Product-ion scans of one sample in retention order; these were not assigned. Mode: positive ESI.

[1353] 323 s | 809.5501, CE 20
89.060 100
103.076 46
133.085 69
147.100 42
177.111 24
184.073 53
191.128 30
496.340 61
806.569 28
807.568 23

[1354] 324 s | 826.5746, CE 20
87.044 26
89.060 100
103.076 57
133.085 88
147.101 45
191.127 27
524.370 64
583.255 63
584.259 26
824.580 33

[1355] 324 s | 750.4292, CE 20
87.081 18
89.060 78
103.076 36
133.086 78
147.101 38
177.112 21
191.127 17
301.119 100
302.122 16
750.433 14

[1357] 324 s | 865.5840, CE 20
87.044 28
87.081 32
89.060 95
101.061 36
103.075 56
117.091 29
131.106 33
133.085 100
147.101 40
191.127 36

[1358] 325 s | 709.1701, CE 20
73.028 13
87.045 16
87.081 17
89.060 100
103.076 45
133.085 77
147.100 39
177.112 18
191.126 16
301.116 20

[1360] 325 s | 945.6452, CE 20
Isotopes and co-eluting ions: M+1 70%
494.325 2
496.341 100
497.344 27
498.345 5
945.657 7

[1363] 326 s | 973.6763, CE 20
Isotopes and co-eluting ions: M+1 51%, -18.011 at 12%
89.060 2
496.343 4
520.343 5
521.346 4
522.356 39
523.359 12
524.371 100
525.375 25
526.377 5
973.680 3

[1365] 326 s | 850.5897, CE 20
87.081 36
89.060 100
101.060 27
103.076 52
133.085 82
147.101 42
159.137 29
177.111 33
191.127 33
850.600 37

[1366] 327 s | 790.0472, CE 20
87.081 23
89.060 100
101.096 24
103.076 64
133.085 83
147.101 51
177.110 22
184.072 44
191.127 31
787.607 36

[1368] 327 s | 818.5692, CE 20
87.081 24
89.060 100
103.076 47
133.086 79
145.122 26
147.101 52
177.112 34
191.127 29
496.345 25
497.346 29

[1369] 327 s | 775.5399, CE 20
87.044 21
89.060 100
103.076 62
133.085 86
147.100 44
177.110 25
184.072 26
191.128 38
756.554 28
775.543 16

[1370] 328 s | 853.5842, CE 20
87.081 35
89.060 100
101.060 34
103.076 47
115.112 28
131.106 24
133.085 97
147.100 54
177.111 42
205.143 24

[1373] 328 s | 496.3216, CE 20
86.097 3
104.107 58
105.111 3
184.072 100
185.076 5
478.329 5

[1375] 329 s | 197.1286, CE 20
103.039 100

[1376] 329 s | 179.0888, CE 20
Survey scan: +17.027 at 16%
105.034 100

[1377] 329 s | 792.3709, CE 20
87.081 17
89.060 90
101.060 17
103.076 40
133.086 70
147.101 49
177.112 25
184.072 16
191.127 23
496.341 100

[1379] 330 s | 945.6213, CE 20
494.325 2
496.341 100
497.344 29
498.346 5

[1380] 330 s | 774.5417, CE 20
87.045 20
89.060 100
103.076 54
133.085 73
145.121 17
147.101 38
177.112 32
184.073 21
191.127 23
756.558 24

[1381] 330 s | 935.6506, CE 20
89.060 31
103.076 14
133.085 16
147.101 21
177.111 14
496.339 100
497.343 36
522.357 19
524.372 65
525.375 21

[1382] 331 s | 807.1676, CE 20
87.044 20
87.081 19
89.060 100
103.076 58
133.085 97
147.101 52
177.111 34
184.072 85
191.126 28
496.343 21

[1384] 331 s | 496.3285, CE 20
86.097 3
104.107 59
105.111 3
184.072 100
185.075 5
478.330 6

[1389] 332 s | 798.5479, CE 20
89.060 100
103.076 49
133.085 100
147.101 49
177.112 35
184.073 61
191.127 26
496.342 89
780.553 41
782.567 35

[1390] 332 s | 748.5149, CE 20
87.044 18
87.081 17
89.060 100
103.076 50
117.091 16
133.085 76
147.101 45
177.111 35
191.127 26
748.523 17

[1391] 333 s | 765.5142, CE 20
87.044 17
87.081 24
89.060 100
103.076 48
115.112 15
133.085 80
147.100 37
159.136 15
177.111 25
191.127 28

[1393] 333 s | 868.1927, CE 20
87.081 35
89.060 100
103.076 58
131.107 32
133.085 88
145.121 25
147.100 43
159.137 38
177.111 33
191.127 44

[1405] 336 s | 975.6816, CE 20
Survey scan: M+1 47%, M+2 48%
480.347 9
482.325 4
482.365 9
496.340 23
497.346 9
524.372 20
525.375 6
973.650 4
973.679 4
975.679 100

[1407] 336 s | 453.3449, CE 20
155.009 48
173.020 31
263.238 25
337.273 100
339.289 53
417.240 44
419.262 28
453.344 71

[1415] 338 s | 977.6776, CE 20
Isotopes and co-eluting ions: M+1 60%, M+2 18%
480.344 5
482.361 12
483.364 4
496.340 54
497.345 16
510.356 4
522.356 5
524.374 6
975.678 50
977.679 100

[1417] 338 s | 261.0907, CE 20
84.045 100

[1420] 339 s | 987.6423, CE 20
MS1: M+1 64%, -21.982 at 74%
184.072 5
496.339 100
497.344 20
520.341 11
522.356 22
523.360 8
524.372 49
525.373 14
599.441 15
987.650 7

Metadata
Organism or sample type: Homo sapiens
Acquired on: Bruker Impact II QqTOF
Method: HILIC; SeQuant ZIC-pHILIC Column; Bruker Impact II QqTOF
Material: serum
Clinical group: compensated NAFLD-related cirrhosis
Sample: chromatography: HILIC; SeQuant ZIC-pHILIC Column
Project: Cirrhosis-related metabolomics study
Accession: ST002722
